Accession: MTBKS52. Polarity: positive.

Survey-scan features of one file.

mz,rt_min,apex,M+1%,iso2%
386.219,9.05,5.1e0,-,-
111.527,9.06,1.5e1,-,-
144.998,9.06,5.1e0,-,-
186.971,9.07,3.9e1,-,-
201.016,9.07,2.8e1,-,-
107.068,9.07,4.1e0,-,-
419.241,9.07,2.9e1,-,-
369.187,9.09,1.3e1,-,-
475.258,9.09,9.1e0,-,-
176.986,9.09,5.1e0,-,-
144.988,9.10,6.6e0,-,-
182.988,9.11,4.1e1,-,-
115.969,9.11,1.9e1,-,-
112.520,9.11,1.0e1,-,-
143.969,9.12,1.7e1,-,-
410.173,9.12,1.4e1,-,-
126.963,9.12,5.1e0,-,-
111.985,9.13,2.5e1,-,-
223.059,9.13,4.1e0,-,-
158.009,9.14,1.3e1,-,-
112.964,9.14,9.1e0,-,-
433.255,9.16,2.2e1,-,-
366.050,9.16,5.1e0,-,-
425.160,9.17,8.1e0,-,-
199.017,9.17,5.1e0,-,-
101.070,9.17,5.1e0,-,-
303.892,9.18,8.8e0,-,-
113.022,9.18,1.2e1,-,-
121.068,9.20,1.8e1,-,-
475.261,9.20,1.2e1,-,-
149.956,9.20,7.1e0,-,-
221.053,9.20,4.1e0,-,-
186.966,9.21,3.7e1,-,-
109.026,9.22,4.1e0,-,-
474.257,9.23,2.6e1,-,-
169.985,9.23,1.4e1,-,-
142.997,9.23,6.1e0,-,-
101.508,9.23,5.1e0,-,-
119.055,9.23,4.1e0,-,-
155.004,9.23,3.5e1,-,-
106.086,9.23,4.1e0,-,-
172.002,9.24,1.0e1,-,-
433.248,9.25,2.6e1,-,-
114.969,9.25,9.1e0,-,-
126.966,9.25,8.1e0,-,-
201.011,9.26,2.9e1,-,-
112.521,9.26,7.1e0,-,-
110.526,9.26,5.1e0,-,-
409.170,9.27,3.4e1,-,-
107.073,9.27,5.1e0,-,-
185.985,9.28,1.5e1,-,-
184.996,9.28,1.4e1,-,-
111.527,9.29,1.3e1,-,-
169.982,9.29,1.0e1,-,-
128.955,9.30,3.9e1,-,-
144.981,9.30,4.1e0,-,-
149.018,9.31,5.1e0,-,-
109.019,9.31,4.1e0,-,-
115.974,9.32,1.9e1,-,-
391.301,9.32,4.1e0,-,-
124.961,9.32,3.0e0,-,-
102.096,9.34,2.2e1,-,-
112.967,9.34,1.3e1,-,-
156.971,9.34,1.2e1,-,-
101.077,9.34,6.1e0,-,-
301.896,9.36,4.1e0,-,-
185.994,9.37,1.3e1,-,-
165.985,9.37,7.8e0,-,-
155.005,9.38,3.6e1,-,-
182.986,9.38,3.1e1,-,-
130.971,9.39,3.8e1,-,-
140.960,9.39,9.1e0,-,-
117.961,9.39,6.1e0,-,-
113.017,9.39,7.1e0,-,-
156.994,9.39,5.1e0,-,-
101.510,9.42,5.1e0,-,-
169.987,9.43,1.6e1,-,-
102.017,9.43,4.6e0,-,-
139.028,9.45,5.1e0,-,-
130.017,9.45,5.1e0,-,-
102.515,9.46,4.1e0,-,-
185.990,9.48,1.9e1,-,-
110.527,9.50,8.5e0,-,-
149.964,9.50,6.3e0,-,-
282.926,9.50,5.1e0,-,-
176.985,9.50,5.1e0,-,-
111.522,9.50,1.8e1,-,-
236.961,9.50,4.1e0,-,-
224.002,9.52,5.1e0,-,-
275.210,9.52,5.1e0,-,-
155.002,9.53,3.9e1,-,-
182.989,9.53,3.6e1,-,-
186.964,9.54,3.2e1,-,-
109.024,9.54,5.1e0,-,-
112.519,9.55,1.3e1,-,-
153.993,9.55,4.1e0,-,-
184.990,9.56,1.8e1,-,-
113.021,9.56,1.0e1,-,-
165.999,9.56,7.1e0,-,-
111.989,9.57,1.8e1,-,-
114.974,9.58,1.2e1,-,-
101.514,9.58,4.1e0,-,-
101.016,9.58,3.0e0,-,-
128.957,9.60,4.2e1,-,-
130.974,9.60,3.3e1,-,-
183.997,9.60,4.1e0,-,-
111.522,9.61,1.7e1,-,-
113.016,9.61,1.0e1,-,-
146.983,9.62,4.1e0,-,-
153.990,9.63,7.4e0,-,-
101.071,9.65,5.1e0,-,-
101.509,9.66,5.1e0,-,-
138.981,9.67,5.3e0,-,-
115.969,9.67,2.1e1,-,-
149.027,9.67,5.1e0,-,-
102.096,9.69,2.0e1,-,-
102.512,9.69,3.4e0,-,-
110.523,9.70,7.1e0,-,-
185.997,9.71,1.1e1,-,-
112.962,9.72,1.4e1,-,-
159.971,9.72,1.1e1,-,-
122.973,9.72,4.1e0,-,-
112.969,9.72,1.2e1,-,-
243.897,9.72,8.1e0,-,-
124.961,9.73,4.1e0,-,-
100.009,9.74,4.1e0,-,-
258.893,9.75,1.2e1,-,-
183.083,9.76,1.3e1,-,-
107.074,9.76,7.1e0,-,-
125.969,9.76,6.1e0,-,-
201.013,9.77,3.2e1,-,-
145.969,9.77,8.9e0,-,-
100.512,9.78,3.0e1,-,-
138.975,9.78,6.1e0,-,-
187.966,9.79,4.1e0,-,-
139.989,9.80,2.4e1,-,-
158.008,9.80,1.1e1,-,-
182.983,9.82,2.9e1,-,-
184.994,9.83,2.3e1,-,-
121.128,9.83,5.1e0,-,-
111.986,9.84,2.1e1,-,-
242.901,9.84,1.0e1,-,-
114.975,9.84,7.1e0,-,-
159.969,9.85,1.5e1,-,-
112.522,9.85,8.2e0,-,-
140.965,9.85,6.1e0,-,-
186.964,9.86,3.0e1,-,-
201.017,9.89,3.0e1,-,-
147.975,9.89,4.1e0,-,-
128.956,9.90,3.9e1,-,-
101.074,9.90,8.9e0,-,-
137.991,9.92,6.1e0,-,-
182.986,9.93,3.4e1,-,-
169.982,9.93,1.1e1,-,-
350.268,9.93,7.1e0,-,-
415.218,9.94,2.1e1,-,-
143.966,9.94,1.9e1,-,-
113.023,9.94,1.0e1,-,-
139.993,9.95,2.6e1,-,-
241.893,9.95,2.2e1,-,-
110.526,9.96,8.4e0,-,-
183.086,9.97,1.0e1,-,-
117.967,9.97,5.1e0,-,-
258.900,9.98,1.4e1,-,-
114.979,9.98,1.0e1,-,-
124.962,9.98,4.1e0,-,-
100.513,10.00,2.7e1,-,-
111.989,10.00,1.8e1,-,-
155.005,10.01,3.3e1,-,-
142.967,10.02,1.2e1,-,-
130.016,10.03,9.1e0,-,-
101.509,10.03,7.1e0,-,-
102.096,10.04,2.0e1,-,-
282.905,10.04,4.1e0,-,-
111.523,10.05,1.9e1,-,-
184.991,10.06,3.1e1,-,-
114.979,10.07,4.1e0,-,-
101.072,10.08,7.1e0,-,-
130.974,10.11,2.6e1,-,-
169.983,10.11,1.3e1,-,-
241.890,10.11,2.2e1,-,-
141.003,10.12,1.8e1,-,-
111.989,10.13,1.7e1,-,-
415.220,10.13,1.6e1,-,-
124.964,10.13,6.1e0,-,-
138.987,10.13,6.1e0,-,-
125.970,10.13,3.8e0,-,-
113.018,10.14,1.2e1,-,-
101.009,10.15,4.1e0,-,-
361.321,10.15,3.0e0,-,-
130.970,10.16,2.8e1,-,-
186.966,10.17,3.1e1,-,-
337.242,10.17,1.7e1,-,-
497.310,10.17,1.0e1,-,-
166.006,10.17,5.7e0,-,-
149.951,10.17,5.1e0,-,-
731.296,10.17,4.1e0,-,-
139.993,10.19,2.5e1,-,-
115.970,10.19,2.4e1,-,-
101.073,10.19,1.6e1,-,-
694.408,10.19,1.2e1,-,-
126.965,10.19,4.1e0,-,-
102.094,10.20,1.7e1,-,-
381.283,10.20,1.1e1,-,-
144.991,10.20,6.1e0,-,-
109.023,10.20,3.0e0,-,-
185.994,10.21,1.6e1,-,-
101.014,10.21,6.1e0,-,-
143.965,10.22,1.8e1,-,-
142.967,10.22,1.3e1,-,-
353.283,10.23,2.7e1,-,-
187.949,10.23,3.0e0,-,-
186.969,10.24,3.4e1,-,-
111.984,10.24,1.4e1,-,-
207.025,10.24,3.0e0,-,-
102.090,10.25,1.2e1,-,-
135.115,10.25,6.3e0,-,-
700.351,10.25,4.5e0,-,-
184.998,10.26,1.8e1,-,-
297.250,10.26,5.1e0,-,-
732.289,10.26,4.1e0,-,-
182.989,10.27,3.7e1,-,-
112.521,10.27,8.1e0,-,-
695.437,10.27,5.1e0,-,-
404.337,10.27,5.1e0,-,-
139.996,10.28,2.3e1,-,-
130.973,10.29,2.3e1,-,-
346.307,10.30,1.5e1,-,-
243.889,10.31,8.8e0,-,-
169.979,10.31,8.4e0,-,-
101.075,10.31,8.1e0,-,-
366.160,10.32,8.1e0,-,-
102.038,10.32,7.1e0,-,-
114.977,10.33,6.1e0,-,-
184.989,10.33,1.5e1,-,-
143.965,10.35,2.4e1,-,-
101.509,10.35,4.1e0,-,-
107.071,10.35,4.1e0,-,-
124.967,10.35,4.1e0,-,-
142.968,10.37,1.2e1,-,-
331.889,10.37,6.1e0,-,-
149.963,10.37,5.1e0,-,-
130.012,10.37,4.1e0,-,-
519.341,10.38,3.5e1,-,-
167.993,10.38,3.0e0,-,-
153.990,10.40,5.1e0,-,-
258.898,10.41,9.1e0,-,-
101.071,10.41,6.2e0,-,-
114.974,10.41,6.1e0,-,-
110.021,10.42,3.0e1,-,-
111.988,10.42,1.4e1,-,-
477.303,10.42,6.1e0,-,-
145.965,10.43,1.1e1,-,-
112.517,10.43,9.8e0,-,-
126.958,10.43,5.1e0,-,-
141.002,10.44,1.8e1,-,-
243.900,10.44,1.1e1,-,-
699.381,10.45,3.8e1,-,-
139.989,10.45,2.3e1,-,-
694.417,10.46,3.1e1,-,-
367.158,10.47,1.7e1,-,-
109.111,10.47,4.1e0,-,-
184.992,10.48,2.3e1,-,-
366.152,10.48,1.1e1,-,-
130.013,10.48,7.1e0,-,-
128.959,10.49,3.9e1,-,-
158.013,10.49,9.1e0,-,-
110.527,10.49,5.1e0,-,-
202.015,10.49,4.7e0,-,-
165.997,10.49,1.0e1,-,-
571.241,10.49,4.1e0,-,-
521.273,10.50,5.1e0,-,-
114.974,10.51,8.3e0,-,-
368.152,10.51,6.1e0,-,-
109.111,10.51,4.1e0,-,-
700.382,10.52,8.1e0,-,-
110.021,10.53,2.9e1,-,-
130.972,10.53,2.5e1,-,-
112.523,10.53,1.1e1,-,-
354.281,10.54,1.7e1,-,-
117.959,10.54,6.3e0,-,-
102.130,10.54,5.1e0,-,-
241.892,10.54,2.1e1,-,-
156.992,10.54,7.2e0,-,-
520.269,10.55,1.2e1,-,-
141.003,10.55,1.1e1,-,-
102.025,10.55,6.8e0,-,-
111.524,10.56,2.2e1,-,-
111.987,10.57,1.5e1,-,-
139.994,10.58,3.3e1,-,-
155.002,10.58,2.8e1,-,-
159.977,10.58,8.0e0,-,-
100.015,10.61,8.1e0,-,-
155.006,10.62,2.6e1,-,-
157.004,10.62,9.1e0,-,-
158.008,10.62,8.1e0,-,-
201.016,10.63,2.5e1,-,-
128.958,10.64,3.2e1,-,-
112.524,10.64,1.0e1,-,-
109.521,10.64,4.1e0,-,-
142.993,10.65,1.2e1,-,-
242.894,10.65,7.1e0,-,-
367.148,10.67,6.8e0,-,-
125.974,10.70,9.1e0,-,-
101.513,10.70,8.1e0,-,-
130.975,10.71,2.1e1,-,-
138.982,10.71,5.1e0,-,-
121.121,10.71,4.1e0,-,-
143.963,10.71,2.2e1,-,-
243.894,10.73,9.0e0,-,-
201.017,10.74,2.2e1,-,-
140.999,10.74,1.5e1,-,-
261.223,10.74,8.1e0,-,-
492.269,10.74,7.1e0,-,-
241.897,10.75,1.3e1,-,-
176.972,10.76,4.1e0,-,-
452.246,10.76,4.1e0,-,-
114.966,10.76,4.1e0,-,-
130.004,10.76,4.1e0,-,-
476.282,10.77,3.3e1,-,-
169.983,10.77,1.2e1,-,-
107.069,10.77,3.0e0,-,-
353.275,10.78,2.5e1,-,-
112.522,10.78,1.7e1,-,-
147.975,10.79,5.1e0,-,-
182.985,10.80,3.4e1,-,-
258.891,10.80,6.4e0,-,-
101.012,10.80,5.1e0,-,-
165.995,10.81,1.1e1,-,-
242.895,10.82,5.6e0,-,-
101.973,10.82,4.1e0,-,-
114.018,10.83,4.1e0,-,-
476.289,10.84,3.3e1,-,-
201.014,10.84,2.6e1,-,-
172.003,10.84,7.1e0,-,-
477.306,10.85,1.4e1,-,-
145.971,10.85,1.2e1,-,-
284.916,10.86,6.1e0,-,-
109.027,10.86,5.1e0,-,-
184.991,10.87,2.2e1,-,-
114.974,10.87,6.6e0,-,-
391.295,10.87,4.1e0,-,-
185.992,10.88,1.3e1,-,-
156.992,10.88,1.0e1,-,-
107.079,10.88,6.1e0,-,-
519.330,10.89,2.5e1,-,-
143.963,10.89,2.4e1,-,-
100.015,10.89,1.3e1,-,-
108.025,10.89,3.0e0,-,-
159.969,10.90,7.5e0,-,-
145.959,10.91,1.2e1,-,-
102.131,10.91,6.1e0,-,-
130.972,10.93,2.5e1,-,-
102.094,10.93,1.6e1,-,-
169.984,10.93,1.5e1,-,-
110.022,10.94,3.9e1,-,-
242.893,10.94,7.1e0,-,-
157.023,10.94,4.1e0,-,-
159.973,10.96,1.0e1,-,-
334.259,10.98,1.9e1,-,-
102.099,10.98,1.4e1,-,-
110.519,10.98,6.1e0,-,-
112.958,10.99,8.2e0,-,-
201.014,11.00,2.0e1,-,-
185.997,11.00,1.1e1,-,-
128.957,11.01,3.0e1,-,-
158.004,11.01,5.1e0,-,-
107.080,11.03,6.6e0,-,-
114.089,11.03,4.1e0,-,-
139.991,11.04,3.5e1,-,-
111.985,11.04,1.3e1,-,-
245.913,11.04,4.1e0,-,-
201.011,11.04,2.3e1,-,-
113.018,11.04,1.3e1,-,-
303.901,11.04,5.1e0,-,-
111.525,11.05,2.2e1,-,-
169.985,11.05,8.1e0,-,-
102.096,11.06,1.8e1,-,-
488.275,11.06,4.1e0,-,-
114.021,11.06,4.1e0,-,-
341.903,11.06,4.1e0,-,-
334.262,11.07,1.4e1,-,-
505.270,11.07,1.3e1,-,-
112.966,11.07,8.1e0,-,-
559.186,11.08,7.1e0,-,-
114.017,11.08,7.1e0,-,-
156.985,11.09,7.1e0,-,-
115.967,11.09,2.1e1,-,-
158.970,11.11,4.2e1,-,-
110.022,11.11,3.5e1,-,-
101.013,11.11,5.1e0,-,-
155.000,11.12,3.2e1,-,-
201.017,11.12,1.8e1,-,-
242.893,11.12,5.1e0,-,-
579.300,11.13,3.0e1,-,-
635.209,11.13,8.1e0,-,-
142.968,11.14,1.1e1,-,-
115.117,11.14,4.1e0,-,-
580.289,11.15,1.3e1,-,-
114.023,11.15,6.1e0,-,-
